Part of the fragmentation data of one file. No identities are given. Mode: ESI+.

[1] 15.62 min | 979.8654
#ProductMz	INTENSITY (%)
979.8640	100
390.8878	23
321.7002	22
243.7800	22
104.0680	21
287.1651	20
153.9190	18
75.9877	16

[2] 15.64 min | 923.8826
#ProductMz	INTENSITY (%)
650.6159	100
338.1427	50
97.1012	48

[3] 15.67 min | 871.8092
#ProductMz	INTENSITY (%)
871.8044	100
96.8686	6
709.5348	3
96.8630	3
329.7165	3
93.0229	2
71.0365	2
83.0981	2

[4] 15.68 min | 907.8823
#ProductMz	INTENSITY (%)
620.6044	100
459.2374	99
307.7366	97
503.7874	96
197.8385	92
188.0045	86
130.8890	82

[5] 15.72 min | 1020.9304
#ProductMz	INTENSITY (%)
675.6539	100
377.9358	58
763.6364	58
268.0256	56
281.8902	50
85.1005	48
248.2487	48
109.1006	44
92.9879	44

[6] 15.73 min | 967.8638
#ProductMz	INTENSITY (%)
967.8580	100
962.9808	12
260.1879	11
182.1642	11

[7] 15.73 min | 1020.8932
#ProductMz	INTENSITY (%)
1020.8989	100
675.6618	28
763.6533	14
457.3040	12
94.9985	10
204.9275	9
95.9283	8

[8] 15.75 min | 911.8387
#ProductMz	INTENSITY (%)
911.8430	100
856.2159	25
714.9352	19
189.9650	17
140.0116	16
167.8145	16
443.1047	16
182.9013	15

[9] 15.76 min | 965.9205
#ProductMz	INTENSITY (%)
665.6318	100
579.5220	86
666.6321	80
691.6443	79
692.6494	57
580.5312	50
664.6276	49
578.5172	48
690.6415	36
533.3660	23
359.2488	22
106.9236	20

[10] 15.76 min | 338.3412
#ProductMz	INTENSITY (%)
142.9476	100
338.3405	16
177.9781	4
158.0806	4
87.0684	4
136.1602	4
57.0700	3

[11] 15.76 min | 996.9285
#ProductMz	INTENSITY (%)
485.5216	100
87.0806	94
319.0565	90

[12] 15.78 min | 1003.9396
#ProductMz	INTENSITY (%)
716.6577	100
704.6528	96
592.5291	70
608.7020	69
860.1125	59
236.2667	57
546.6098	56
216.1152	56
468.7245	54
526.0347	54
219.7976	53
176.8299	51
236.2048	51
117.0370	50

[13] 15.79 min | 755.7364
#ProductMz	INTENSITY (%)
370.3533	100
371.3577	90
372.3613	51
369.3468	30
162.1354	18
506.7324	18
663.6755	17
188.2254	16
147.1155	15
82.8766	12
96.0978	12

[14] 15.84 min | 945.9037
#ProductMz	INTENSITY (%)
727.9576	100
127.0510	94
505.5837	88
180.0851	84

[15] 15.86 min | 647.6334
#ProductMz	INTENSITY (%)
522.8901	100
506.8526	93
490.0185	84
113.0978	81
85.1009	76
125.1215	75
53.0301	64
64.0778	60

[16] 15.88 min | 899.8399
#ProductMz	INTENSITY (%)
899.8375	100
143.1549	13
752.0237	13
830.5146	12
335.6858	12
307.1422	11
127.0854	10

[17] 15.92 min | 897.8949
#ProductMz	INTENSITY (%)
711.9449	100
163.9677	96
427.8953	86
376.1010	84
131.9374	83
95.0574	83
85.9944	71

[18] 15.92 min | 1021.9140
#ProductMz	INTENSITY (%)
1021.9071	100
1003.8964	11
515.8486	11
290.2979	10
71.0078	8
73.9888	7

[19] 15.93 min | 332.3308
#ProductMz	INTENSITY (%)
332.3300	100
149.0592	20
91.0538	4
240.2664	3
64.0973	2

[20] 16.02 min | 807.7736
#ProductMz	INTENSITY (%)
370.3539	100
369.3479	76
84.9847	36
86.0117	36

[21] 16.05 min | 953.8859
#ProductMz	INTENSITY (%)
953.8781	100
257.0344	12
330.9816	12
197.1400	12
233.0349	10
66.0317	9
97.0484	8

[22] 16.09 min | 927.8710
#ProductMz	INTENSITY (%)
927.8674	100
482.2354	15
705.2708	14
164.8389	14
253.8269	12

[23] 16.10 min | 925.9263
#ProductMz	INTENSITY (%)
652.6586	100
651.6519	74
71.0853	53
233.8966	52
329.8823	51
127.1518	49
191.1059	45

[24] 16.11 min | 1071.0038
#ProductMz	INTENSITY (%)
771.7190	100
603.5323	38
743.6870	20
659.5886	18
687.6180	18
715.6527	10
631.5591	9
797.7264	9
589.6008	7
611.8743	7
483.0548	6
172.0434	5

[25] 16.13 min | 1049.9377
#ProductMz	INTENSITY (%)
1049.9340	100
969.9405	23
214.7866	22
397.3720	19
116.9777	19
326.9854	18

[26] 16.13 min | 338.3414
#ProductMz	INTENSITY (%)
142.9476	100
338.3393	18
209.0482	5
158.1066	5

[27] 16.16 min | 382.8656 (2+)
#ProductMz	INTENSITY (%)
284.8875	100
164.9293	62
266.8774	28
262.9057	21
284.9164	9
364.8554	7
142.9484	6
511.3342	6
215.0590	6
96.0982	5
102.2605	5
170.2442	5
81.9323	4
56.3001	4

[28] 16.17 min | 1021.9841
#ProductMz	INTENSITY (%)
621.2210	100
166.8634	89
254.0850	84
314.7610	70
113.9293	68
85.8829	66

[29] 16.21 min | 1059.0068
#ProductMz	INTENSITY (%)
759.7127	100
902.9075	89
591.5259	85
753.6611	79
725.7206	68
651.6533	64
94.9905	59
255.7607	59
375.8456	58
464.3360	57
138.8729	54
99.9255	52

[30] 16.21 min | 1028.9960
#ProductMz	INTENSITY (%)
729.7021	100
984.9648	49
460.2525	40
614.5838	39

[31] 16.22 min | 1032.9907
#ProductMz	INTENSITY (%)
789.3833	100
123.9387	99
193.2126	96
191.8354	96
405.8755	93

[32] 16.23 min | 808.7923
#ProductMz	INTENSITY (%)
369.3511	100
142.9440	16
478.1897	12
555.5887	12
159.8133	11
226.0142	11
98.8728	11
88.1252	10
64.9759	9

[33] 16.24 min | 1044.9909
#ProductMz	INTENSITY (%)
199.8993	100
645.8561	86
113.8508	84
113.0609	78
170.9442	76
89.9683	74
112.9204	67

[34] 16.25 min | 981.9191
#ProductMz	INTENSITY (%)
981.9109	100
91.2930	12
262.8969	11
147.2304	10
233.0780	9
108.3380	9
77.3876	9
73.7120	8

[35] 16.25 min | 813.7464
#ProductMz	INTENSITY (%)
813.7467	100
184.1933	25
363.9706	24
465.8650	24
76.0524	23
269.2012	22
102.9661	22
382.8447	21
117.0602	21
60.0329	18

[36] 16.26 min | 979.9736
#ProductMz	INTENSITY (%)
964.2362	100
752.2026	99
629.8176	93
97.1221	79
90.9507	66
140.0778	65

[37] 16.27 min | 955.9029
#ProductMz	INTENSITY (%)
91.2934	100
434.8223	62
194.7306	47
106.5792	37

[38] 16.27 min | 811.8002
#ProductMz	INTENSITY (%)
370.3548	100
371.3582	86
369.3505	86
372.3620	36
287.1156	32
121.8990	30
389.9635	29
111.1165	27
73.9936	23

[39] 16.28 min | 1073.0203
#ProductMz	INTENSITY (%)
773.7401	100
799.7557	75
577.5157	55
605.5455	36
689.6388	25
745.6983	24
771.7198	19
206.1126	16
370.3580	14
217.7772	13
313.7893	12

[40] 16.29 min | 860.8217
#ProductMz	INTENSITY (%)
369.3503	100
622.8380	37
554.4976	35
702.4003	34
318.9908	34
724.9243	33
189.1965	33
388.4417	31
384.1562	29

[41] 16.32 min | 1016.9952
#ProductMz	INTENSITY (%)
743.7195	100
399.1698	76
311.9002	74
315.7817	67
91.0709	65
125.0927	60
316.2343	57

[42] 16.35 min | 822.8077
#ProductMz	INTENSITY (%)
369.3492	100
383.3672	51
648.4120	18
169.7919	18
656.3805	17
179.1479	16
67.0342	15
77.8753	14
59.9053	12
58.9167	12

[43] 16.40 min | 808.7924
#ProductMz	INTENSITY (%)
369.3508	100
297.2094	29
468.9028	28
780.7574	27
265.8304	27
486.1317	26
257.2682	25
143.1578	23
57.0146	23

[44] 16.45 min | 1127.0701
#ProductMz	INTENSITY (%)
827.7719	100
631.5742	48
1118.5809	45
799.7504	44
152.1409	42
406.2628	37

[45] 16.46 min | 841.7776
#ProductMz	INTENSITY (%)
841.7741	100
473.4285	24
695.8636	22
542.2442	22
801.7090	21
527.0061	21
114.8786	20
693.9307	19
381.7471	18
95.0407	16

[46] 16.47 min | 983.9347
#ProductMz	INTENSITY (%)
577.6998	100
738.9742	99
666.1888	94
200.2214	83
120.8811	79
151.0906	75
83.8672	64

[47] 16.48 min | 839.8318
#ProductMz	INTENSITY (%)
370.3531	100
371.3569	84
285.1526	31
462.8060	30
743.7550	28
372.3599	28
478.1594	28
369.7776	26
269.9195	23

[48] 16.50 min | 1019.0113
#ProductMz	INTENSITY (%)
549.4532	100
195.2312	80
86.0247	72
137.0900	69
72.0191	66

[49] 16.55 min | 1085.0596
#ProductMz	INTENSITY (%)
785.7681	100
757.3536	81
577.1820	64
168.8488	61
399.1851	61
242.2068	60
180.9570	57
136.0760	53

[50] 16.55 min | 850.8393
#ProductMz	INTENSITY (%)
369.3503	100
383.3660	36
135.1164	18
744.7567	15
729.4604	14
214.7757	13
560.6020	13
151.8167	12
553.7089	12
150.8470	12

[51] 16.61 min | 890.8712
#ProductMz	INTENSITY (%)
369.3509	100
135.1169	11
643.9275	9
243.2098	8
327.8508	8
279.1288	7
221.8416	7

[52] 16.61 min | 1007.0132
#ProductMz	INTENSITY (%)
733.7359	100
878.6720	43
146.8614	34
85.1003	31

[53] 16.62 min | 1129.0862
#ProductMz	INTENSITY (%)
829.7717	100
572.1321	84
984.3276	83
330.0512	73
151.8535	71
190.0734	68
95.0373	67
79.9843	61
78.1127	55

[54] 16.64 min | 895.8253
#ProductMz	INTENSITY (%)
895.8144	100
484.9981	41
582.7681	38
640.1443	38
76.9019	32
80.0684	32

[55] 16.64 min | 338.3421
#ProductMz	INTENSITY (%)
142.9476	100
338.3395	22
104.1158	5
230.9581	5

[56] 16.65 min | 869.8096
#ProductMz	INTENSITY (%)
869.8012	100
501.4582	25
709.7506	20
525.2669	19
552.8413	18
315.9289	17
85.9754	14

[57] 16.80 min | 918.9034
#ProductMz	INTENSITY (%)
369.3497	100
385.2283	15
632.3885	14
237.8087	14
227.2727	14
84.0071	12
136.0426	11
66.9653	11

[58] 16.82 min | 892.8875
#ProductMz	INTENSITY (%)
369.3496	100
243.2106	16
823.3001	15
339.6841	14
651.0402	13
743.5491	13
292.9995	12
150.0822	11
100.9904	11

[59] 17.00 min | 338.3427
#ProductMz	INTENSITY (%)
142.9475	100
338.3406	19
164.9292	6
254.8641	5
237.1964	4
99.9546	4

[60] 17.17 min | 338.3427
#ProductMz	INTENSITY (%)
142.9477	100
338.3416	22
216.1856	6
164.9292	5
95.0850	5
254.8895	5
76.9306	4

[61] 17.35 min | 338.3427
#ProductMz	INTENSITY (%)
142.9476	100
338.3401	23
164.9298	12
97.1010	8
125.8427	7

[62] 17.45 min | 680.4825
#ProductMz	INTENSITY (%)
607.3896	100
551.3254	57
663.4478	50
495.2606	34
564.5169	19
306.1382	18
458.1006	17
56.0595	16
367.2536	16
85.8819	13
64.0661	13

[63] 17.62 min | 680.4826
#ProductMz	INTENSITY (%)
607.3846	100
663.4490	54
551.3251	52
495.2641	28
191.1612	15
528.7693	13
137.9186	13
288.1924	12
60.0362	10

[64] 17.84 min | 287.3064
#ProductMz	INTENSITY (%)
287.3046	100
275.8232	7
206.2251	6
87.9722	6
95.9382	5
61.9029	5
85.9816	5

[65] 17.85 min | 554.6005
#ProductMz	INTENSITY (%)
268.2983	100
554.5939	32
287.3058	16
390.4814	12
260.0685	11

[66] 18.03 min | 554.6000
#ProductMz	INTENSITY (%)
268.2989	100
554.5993	29
287.3050	15
341.3526	8
391.3260	6
423.2226	6
424.1834	6
130.8804	6
423.0921	5
72.0787	4
50.0153	4

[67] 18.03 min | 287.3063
#ProductMz	INTENSITY (%)
287.3046	100
270.2774	10
110.2850	2
89.8200	2
66.7082	2

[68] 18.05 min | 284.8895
#ProductMz	INTENSITY (%)
164.9292	100
80.9476	28
266.8752	12
121.1533	11
58.9829	10

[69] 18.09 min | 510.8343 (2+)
#ProductMz	INTENSITY (%)
396.8366	100
350.8326	50
247.3863	39
635.1428	33
301.4810	32
244.7279	31
82.7942	28
99.7872	28
91.2926	27
133.3678	27
94.5156	27
186.6602	27
113.4468	26
80.6793	24

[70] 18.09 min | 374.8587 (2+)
#ProductMz	INTENSITY (%)
328.8510	100
727.0740	52
242.2045	45
263.4734	39
129.4684	38
325.5381	37
166.6758	34
140.2935	34
66.0694	31
52.3954	26
57.6870	25
54.5563	25
53.8105	23

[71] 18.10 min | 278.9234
#ProductMz	INTENSITY (%)
149.0229	100
164.9294	35
57.0701	20
232.9163	5

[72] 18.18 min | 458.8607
#ProductMz	INTENSITY (%)
262.9058	100
164.9295	27
244.8950	12
142.9477	4

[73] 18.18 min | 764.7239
#ProductMz	INTENSITY (%)
736.1483	100
420.1779	93
257.8162	88
318.0154	87
287.2063	86
432.4640	83
73.8745	80

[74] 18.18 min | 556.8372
#ProductMz	INTENSITY (%)
262.9058	100
164.9294	11
244.8954	4

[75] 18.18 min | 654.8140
#ProductMz	INTENSITY (%)
262.9059	100
360.8806	11
449.8468	3

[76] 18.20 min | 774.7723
#ProductMz	INTENSITY (%)
382.8640	100
284.8871	8
470.4505	6
140.1476	5
325.7160	5
293.7572	5
197.7931	4
56.0613	4
103.9538	4

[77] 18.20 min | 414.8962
#ProductMz	INTENSITY (%)
120.9656	100
218.9420	13

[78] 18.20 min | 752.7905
#ProductMz	INTENSITY (%)
262.9059	100
360.8818	36
470.0067	3
211.8341	3
238.1935	3
207.2294	3

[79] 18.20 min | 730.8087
#ProductMz	INTENSITY (%)
240.9240	100
338.9005	36
142.9473	31
240.9491	5

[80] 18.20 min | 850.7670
#ProductMz	INTENSITY (%)
262.9059	100
360.8829	86
458.8546	9
434.8954	7
399.7545	6
162.9156	6
151.9339	5

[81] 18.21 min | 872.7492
#ProductMz	INTENSITY (%)
382.8639	100
263.0369	6
842.1678	6
675.6138	5
411.7135	5
140.1140	5
97.0281	5
147.1693	5
63.0245	5
156.1789	4

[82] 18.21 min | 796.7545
#ProductMz	INTENSITY (%)
404.8464	100
502.8209	62
116.9287	17
112.9202	16
86.1051	15
91.0481	15

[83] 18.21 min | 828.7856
#ProductMz	INTENSITY (%)
240.9240	100
338.9014	64
142.9477	15
436.8744	6
623.5634	5
647.6803	5
125.1128	5
175.0944	4
66.8899	4

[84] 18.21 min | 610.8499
#ProductMz	INTENSITY (%)
120.9656	100
218.9422	71

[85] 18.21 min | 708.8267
#ProductMz	INTENSITY (%)
218.9421	100
120.9657	66
218.9637	5
167.1983	4
92.0133	3

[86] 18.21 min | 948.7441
#ProductMz	INTENSITY (%)
360.8821	100
262.9059	83
458.8552	31
557.0730	11
283.1545	10
263.0984	10
192.8274	10
78.1028	7

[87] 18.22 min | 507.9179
#ProductMz	INTENSITY (%)
116.0103	100
196.9603	31
98.9838	8

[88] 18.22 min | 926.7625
#ProductMz	INTENSITY (%)
338.9005	100
240.9234	95
436.8749	29
731.5876	14
424.8685	13
799.9937	11
597.9518	10
206.0931	10

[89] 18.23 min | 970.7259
#ProductMz	INTENSITY (%)
382.8652	100
480.8390	31
917.1098	11
760.7805	10
487.1113	9
343.6682	9
180.8813	8
102.0504	8

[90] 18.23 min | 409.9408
#ProductMz	INTENSITY (%)
116.0103	100
196.9603	16
98.9838	9

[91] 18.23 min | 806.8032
#ProductMz	INTENSITY (%)
218.9419	100
120.9656	67
740.1461	6
273.9776	5

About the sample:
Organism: Homo sapiens
Mass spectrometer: Thermo Q Exactive Orbitrap
Extract: butanol-methanol 1:1
Material: prostate cancer cells
Strain: CWR22res
Genotype: empty vector control
Run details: condition: CWR22res_EV; chromatography: Reversed phase; Acquity CSH C18 (100 x 2.1mm, 1.7um)
Title: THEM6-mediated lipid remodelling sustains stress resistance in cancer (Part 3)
